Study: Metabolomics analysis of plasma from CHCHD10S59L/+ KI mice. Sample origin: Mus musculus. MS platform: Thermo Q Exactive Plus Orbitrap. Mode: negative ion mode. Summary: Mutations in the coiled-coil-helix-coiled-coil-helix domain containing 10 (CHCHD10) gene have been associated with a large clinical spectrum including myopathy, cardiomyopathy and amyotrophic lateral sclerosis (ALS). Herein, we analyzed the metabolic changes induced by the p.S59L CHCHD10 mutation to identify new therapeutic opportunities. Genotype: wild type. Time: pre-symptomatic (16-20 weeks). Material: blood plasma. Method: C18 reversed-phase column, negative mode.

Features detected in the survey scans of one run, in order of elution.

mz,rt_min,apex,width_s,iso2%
483.196,14.20,9.8e5,3,8
649.444,14.20,3.7e5,2,-
643.427,14.20,2.2e5,2,-
717.431,14.20,2.0e5,2,23
551.184,14.21,5.4e5,3,-
613.154,14.21,3.4e5,5,-
681.142,14.21,2.1e5,5,-
331.123,14.21,1.9e5,11,-
619.171,14.22,3.0e5,4,-
408.162,14.22,2.6e5,6,-
145.050,14.23,2.0e5,18,-
354.302,14.24,3.0e5,3,-
599.363,14.24,2.1e5,3,-
114.989,14.24,2.0e5,13,-
102.956,14.25,5.1e5,47,-
100.925,14.25,4.6e5,8,-
184.915,14.25,3.9e5,16,-
100.932,14.25,2.7e5,7,-
134.894,14.25,2.0e5,11,-
508.877,14.26,2.2e5,10,-
429.302,14.27,1.7e5,3,-
582.882,14.27,5.0e5,9,-
145.923,14.27,2.9e5,11,-
130.983,14.27,1.7e5,4,-
650.869,14.27,3.3e5,7,-
372.902,14.27,2.6e5,10,-
433.333,14.28,9.1e5,2,7
514.894,14.28,7.5e5,11,-
501.321,14.28,2.2e5,2,-
576.865,14.28,2.1e5,10,-
342.873,14.28,1.6e5,9,-
396.892,14.28,2.9e5,9,-
328.904,14.28,2.1e5,13,-
238.932,14.28,1.8e5,16,-
440.890,14.29,2.8e5,11,-
327.255,14.29,2.3e5,3,-
306.920,14.29,2.1e5,10,-
571.290,14.29,4.5e5,25,-
114.933,14.30,7.9e5,11,-
698.426,14.31,3.5e5,6,12
362.942,14.31,3.2e5,13,-
718.857,14.31,2.0e5,8,-
304.915,14.31,4.1e5,12,-
853.566,14.32,7.4e5,6,-
146.960,14.32,5.2e5,56,-
352.286,14.32,2.9e5,3,-
100.932,14.33,2.6e5,4,-
509.397,14.33,2.1e5,2,-
854.567,14.33,2.2e5,6,-
636.389,14.34,5.9e5,6,9
552.368,14.34,3.7e5,8,-
449.151,14.34,2.2e5,9,-
585.358,14.34,1.6e5,3,-
499.413,14.35,2.2e5,2,-
341.306,14.35,1.7e5,3,-
159.946,14.35,1.6e5,11,-
421.297,14.35,2.2e5,3,-
97.930,14.35,2.1e5,12,-
329.249,14.36,6.2e5,2,-
100.932,14.36,2.6e5,6,-
465.305,14.36,2.0e5,22,-
429.302,14.36,1.8e5,3,-
299.223,14.36,2.0e5,5,-
313.239,14.36,1.9e5,3,-
706.345,14.36,1.7e5,6,-
173.926,14.37,4.4e5,11,-
368.317,14.37,2.5e5,4,-
509.344,14.37,1.8e5,6,-
308.260,14.38,1.8e5,2,-
772.326,14.39,8.6e5,6,-
840.314,14.39,4.0e5,6,-
622.374,14.39,2.3e5,7,-
242.176,14.39,2.2e5,3,-
655.312,14.39,1.9e5,5,-
508.341,14.39,6.8e5,6,-
698.322,14.39,4.1e5,6,-
640.293,14.39,3.6e5,5,-
834.297,14.39,2.6e5,5,-
217.952,14.39,1.9e5,12,-
559.337,14.39,1.8e5,5,-
395.279,14.39,6.2e5,3,-
463.267,14.39,1.9e5,2,-
256.156,14.40,2.0e5,9,-
705.342,14.40,7.4e5,6,-
766.309,14.40,3.1e5,5,-
558.334,14.41,5.0e5,6,-
401.310,14.41,2.3e5,17,-
699.326,14.41,1.8e5,4,-
626.322,14.41,1.7e5,5,-
722.297,14.41,1.7e5,6,-
638.357,14.41,3.7e5,6,-
830.594,14.41,1.8e5,24,-
224.185,14.41,1.7e5,6,-
560.331,14.41,1.6e5,6,-
377.273,14.42,4.9e5,45,-
224.129,14.42,1.9e5,6,-
403.164,14.44,3.7e5,4,45
589.154,14.44,3.6e5,5,-
84.989,14.44,2.2e5,7,-
442.167,14.44,3.5e5,6,-
400.156,14.44,2.1e5,5,-
437.201,14.44,1.7e5,5,-
459.196,14.44,1.1e6,3,-
453.179,14.44,8.9e5,3,-
527.184,14.44,7.1e5,3,-
663.414,14.44,3.1e5,2,-
601.444,14.44,3.1e5,2,-
533.456,14.44,2.8e5,2,-
610.393,14.44,2.4e5,2,-
737.419,14.44,2.4e5,2,-
595.426,14.44,2.3e5,3,-
353.164,14.44,2.3e5,3,-
669.431,14.44,2.2e5,3,-
521.167,14.45,5.2e5,4,-
595.171,14.45,3.5e5,4,-
731.402,14.45,2.1e5,2,-
341.270,14.45,2.0e5,2,-
114.989,14.45,1.8e5,16,-
369.214,14.45,1.6e5,3,-
301.239,14.45,1.7e5,3,-
594.397,14.45,1.6e5,2,-
305.249,14.46,4.3e5,4,-
663.159,14.46,2.3e5,5,-
657.141,14.46,2.4e5,5,-
399.255,14.47,2.3e5,3,-
447.333,14.47,2.4e5,2,-
739.445,14.47,1.9e5,2,-
384.162,14.48,3.3e5,7,-
329.249,14.49,4.0e5,3,-
402.302,14.49,2.5e5,3,-
375.255,14.50,3.8e5,3,-
694.431,14.50,1.9e5,6,-
281.143,14.51,2.6e5,12,-
242.176,14.52,3.9e5,3,-
766.309,14.52,1.8e5,7,-
100.925,14.53,4.7e5,9,-
337.239,14.53,1.8e5,2,-
386.238,14.54,1.9e5,23,-
114.989,14.54,1.9e5,1,-
351.255,14.55,6.4e5,3,-
718.857,14.55,2.1e5,7,-
305.249,14.56,4.4e5,2,-
704.451,14.56,1.8e5,4,-
114.933,14.56,7.5e5,13,-
498.931,14.56,5.4e5,11,-
594.378,14.56,4.3e5,10,-
114.989,14.56,1.8e5,8,-
173.926,14.56,3.9e5,5,-
453.272,14.57,2.7e5,2,-
576.864,14.57,2.1e5,8,-
410.177,14.59,3.1e5,6,-
392.292,14.59,1.8e5,20,-
683.157,14.60,2.5e5,5,-
485.212,14.60,9.8e5,3,-
479.195,14.60,6.4e5,3,-
547.182,14.60,4.8e5,3,-
621.187,14.60,4.1e5,3,-
585.487,14.60,2.2e5,2,-
426.172,14.60,2.2e5,3,-
751.145,14.60,1.7e5,4,-
411.207,14.61,1.1e6,3,-
553.199,14.61,6.4e5,3,-
429.180,14.61,4.2e5,3,43
327.255,14.61,4.2e5,2,-
468.183,14.61,3.7e5,3,-
653.475,14.61,2.9e5,2,-
689.175,14.61,2.5e5,3,-
715.445,14.61,1.9e5,2,-
463.218,14.61,1.8e5,3,-
563.505,14.61,1.7e5,2,-
757.162,14.61,1.6e5,5,-
647.457,14.61,2.0e5,2,-
615.170,14.62,4.0e5,4,-
355.265,14.62,2.1e5,2,-
113.988,14.64,5.6e5,62,-
513.428,14.64,1.6e5,2,-
97.930,14.64,2.3e5,14,-
403.307,14.65,1.7e5,2,-
692.452,14.65,4.7e5,6,10
114.933,14.67,6.1e5,4,-
331.265,14.69,3.2e5,2,-
497.142,14.69,2.0e5,17,-
115.907,14.70,2.8e5,3,-
114.989,14.70,1.6e5,2,-
115.932,14.70,3.0e5,2,-
362.171,14.71,1.9e5,15,-
804.577,14.72,1.7e5,21,-
100.925,14.73,4.7e5,7,-
754.489,14.73,2.1e5,6,-
295.175,14.73,5.1e5,21,-
429.155,14.73,3.4e5,17,-
100.932,14.74,2.8e5,25,-
361.167,14.75,1.0e6,24,-
146.960,14.75,4.6e5,2,-
341.180,14.75,1.7e5,19,-
114.989,14.76,1.9e5,6,-
295.185,14.76,1.7e5,19,-
100.925,14.76,4.9e5,2,-
582.379,14.77,4.5e5,11,-
327.255,14.78,1.1e6,3,-
100.925,14.79,4.3e5,1,-
395.242,14.79,1.9e5,3,-
313.239,14.80,8.3e5,3,-
834.553,14.81,2.8e5,5,-
115.907,14.81,3.6e5,3,-
802.562,14.81,2.8e5,25,-
830.593,14.81,2.3e5,25,-
328.904,14.81,2.1e5,47,-
134.894,14.81,1.9e5,28,-
100.925,14.82,4.9e5,2,-
146.997,14.82,1.8e5,21,-
467.287,14.83,2.1e5,3,-
100.925,14.85,5.2e5,12,-
433.334,14.85,2.6e5,3,-
724.874,14.87,2.5e5,17,-
832.608,14.89,1.8e5,25,-
173.926,14.90,4.8e5,24,-
114.989,14.90,1.8e5,5,-
118.926,14.91,3.7e5,36,-
353.270,14.92,3.6e5,3,-
355.322,14.93,6.4e5,3,-
465.305,14.93,5.1e5,25,-
339.255,14.93,1.8e5,3,-
114.989,14.94,1.8e5,2,-
342.873,14.94,1.9e5,21,-
145.923,14.96,3.6e5,24,-
97.930,14.96,2.2e5,11,-
597.306,14.96,2.1e5,27,-
159.946,14.97,1.7e5,23,-
114.989,14.98,1.9e5,3,-
146.960,15.00,5.2e5,17,-
712.840,15.00,1.9e5,21,-
786.845,15.00,2.4e5,10,-
718.857,15.01,3.7e5,23,-
114.933,15.01,6.0e5,10,-
100.932,15.02,6.1e5,2,-
115.907,15.02,3.4e5,2,-
449.295,15.04,1.9e5,3,-
420.243,15.04,2.0e5,3,-
413.223,15.05,7.0e5,4,-
617.185,15.05,4.5e5,5,-
691.190,15.05,4.0e5,3,-
623.203,15.05,3.6e5,3,-
759.178,15.05,2.0e5,4,-
329.270,15.05,1.7e5,3,-
471.201,15.05,1.7e5,4,-
419.240,15.06,8.4e5,3,-
481.210,15.06,5.5e5,3,-
549.198,15.06,4.6e5,3,-
428.188,15.06,3.4e5,3,-
666.455,15.06,1.8e5,2,-
381.196,15.06,1.6e5,2,-
555.215,15.06,5.1e5,3,-
431.195,15.06,4.1e5,3,40
685.173,15.06,3.1e5,5,-
753.161,15.06,2.5e5,5,-
113.988,15.06,6.1e5,74,-
487.227,15.06,5.8e5,3,-
721.290,15.07,1.6e5,14,-
666.061,15.07,5.6e5,38,-
448.139,15.07,4.0e5,14,-
470.198,15.07,4.0e5,5,-
412.193,15.07,2.8e5,6,-
114.989,15.07,2.3e5,10,-
61.987,15.09,1.7e5,23,-
375.294,15.10,5.0e5,6,-
115.907,15.10,3.6e5,5,-
429.214,15.10,1.8e5,5,-
112.972,15.10,1.7e5,9,-
515.122,15.12,2.7e5,13,-
117.018,15.14,2.0e5,3,-
309.281,15.16,4.7e5,2,-
281.143,15.18,2.0e5,14,-
114.933,15.19,5.1e5,5,-
860.568,15.19,2.3e5,8,-
359.190,15.19,1.7e5,15,-
580.340,15.20,3.0e5,2,-
89.023,15.21,6.0e5,11,-
114.989,15.21,1.7e5,5,-
409.312,15.23,3.2e5,2,-
831.597,15.25,1.6e5,6,-
131.034,15.26,5.6e5,3,-
581.347,15.26,1.6e5,2,-
559.365,15.27,1.7e5,2,-
101.023,15.29,1.7e5,36,-
146.960,15.30,5.3e5,32,-
114.989,15.30,1.7e5,3,-
114.933,15.31,5.1e5,6,-
100.925,15.31,5.2e5,5,-
830.593,15.31,2.0e5,46,-
466.308,15.31,2.0e5,57,-
97.930,15.32,2.2e5,38,-
858.553,15.32,3.2e5,15,-
465.305,15.33,6.3e5,73,-
566.278,15.33,3.0e5,12,-
479.302,15.33,2.2e5,7,-
393.173,15.33,3.0e5,31,-
89.023,15.34,6.1e5,47,-
355.286,15.34,5.4e5,2,-
114.989,15.34,2.1e5,2,-
100.932,15.35,5.2e5,1,-
505.334,15.35,1.9e5,2,-
237.117,15.37,3.3e5,19,-
114.989,15.37,1.7e5,2,-
326.188,15.38,5.4e5,37,-
341.270,15.39,3.5e5,2,-
115.932,15.39,2.6e5,1,-
802.562,15.40,2.9e5,74,-
114.989,15.40,1.7e5,1,-
383.354,15.41,2.1e5,2,-
100.932,15.44,6.0e5,1,-
114.989,15.44,2.2e5,2,-
61.987,15.45,1.7e5,35,-
100.925,15.46,5.1e5,9,-
114.989,15.48,2.1e5,2,-
114.989,15.50,1.9e5,2,-
100.932,15.52,6.0e5,1,-
863.587,15.52,3.4e5,6,-
114.989,15.54,2.0e5,4,-
862.584,15.54,6.8e5,6,-
417.341,15.55,4.0e5,37,-
100.925,15.57,5.0e5,3,-
114.933,15.58,4.8e5,11,-
114.989,15.59,1.9e5,2,-
146.960,15.62,4.7e5,12,-
90.932,15.62,3.4e5,13,-
114.933,15.62,4.0e5,5,-
100.925,15.64,4.6e5,4,-
84.989,15.64,2.6e5,86,-
130.983,15.64,1.9e5,14,-
114.989,15.64,1.9e5,2,-
860.568,15.66,8.6e5,9,-
472.232,15.66,2.7e5,10,-
861.572,15.67,4.4e5,8,-
443.230,15.67,2.4e5,21,-
114.989,15.67,1.9e5,3,-
100.925,15.67,4.5e5,2,-
100.932,15.67,2.3e5,7,-
100.932,15.69,5.5e5,1,-
817.545,15.69,4.7e5,12,-
114.933,15.72,4.6e5,11,-
114.989,15.72,2.0e5,5,-
515.375,15.72,1.6e5,2,-
621.438,15.72,4.9e5,2,17
816.541,15.73,9.6e5,13,-
842.557,15.75,2.1e5,9,-
362.238,15.80,2.6e5,23,-
146.960,15.82,4.8e5,3,-
115.932,15.84,2.7e5,4,-
269.213,15.84,2.3e5,19,-
846.588,15.85,4.6e5,6,-
566.278,15.89,2.6e5,16,-
187.097,15.90,2.5e5,3,-
114.989,15.91,1.9e5,12,-
114.933,15.92,4.0e5,3,-
97.930,15.92,2.3e5,18,-
100.925,15.92,5.2e5,23,-
499.294,15.94,4.1e5,17,-
115.907,15.94,3.1e5,3,-
744.565,15.95,3.3e5,2,-
100.932,15.97,2.2e5,6,-
536.389,15.98,6.0e5,50,-
114.933,15.98,4.4e5,13,-
405.194,15.98,2.5e5,28,-
745.552,16.02,5.6e5,8,20
90.932,16.03,4.1e5,28,-
114.989,16.03,2.0e5,3,-
819.561,16.03,1.8e5,14,-
146.923,16.07,1.8e5,3,-
146.960,16.09,5.0e5,18,-
92.928,16.10,1.9e5,56,-
115.932,16.11,3.3e5,3,-
112.997,16.11,1.7e5,3,-
113.988,16.13,5.8e5,17,-
844.572,16.15,4.1e5,15,-
733.552,16.15,2.2e5,7,-
845.576,16.16,1.7e5,13,-
115.907,16.19,2.9e5,2,-
100.925,16.22,5.4e5,10,-
391.226,16.22,2.3e5,24,-
173.926,16.24,5.9e5,73,-
146.923,16.25,1.7e5,5,-
601.412,16.28,1.8e5,2,-
511.329,16.28,2.6e5,12,-
639.443,16.28,1.9e5,2,-
115.932,16.30,2.6e5,2,-
90.932,16.31,4.0e5,14,-
115.907,16.31,2.9e5,2,-
815.555,16.31,1.6e5,3,-
747.568,16.32,1.1e6,2,10
281.143,16.36,1.6e5,2,-
128.949,16.37,9.4e5,2,-
100.925,16.37,7.8e5,2,-
100.932,16.37,4.2e5,2,-
256.156,16.37,3.7e5,2,-
224.129,16.37,3.6e5,2,-
133.923,16.37,3.1e5,2,-
514.276,16.37,6.9e5,2,-
114.933,16.37,5.2e5,11,-
535.387,16.37,4.4e5,2,-
383.190,16.37,1.8e5,2,-
89.023,16.38,5.4e5,9,-
617.390,16.39,2.2e5,6,-
100.932,16.45,1.7e5,4,-
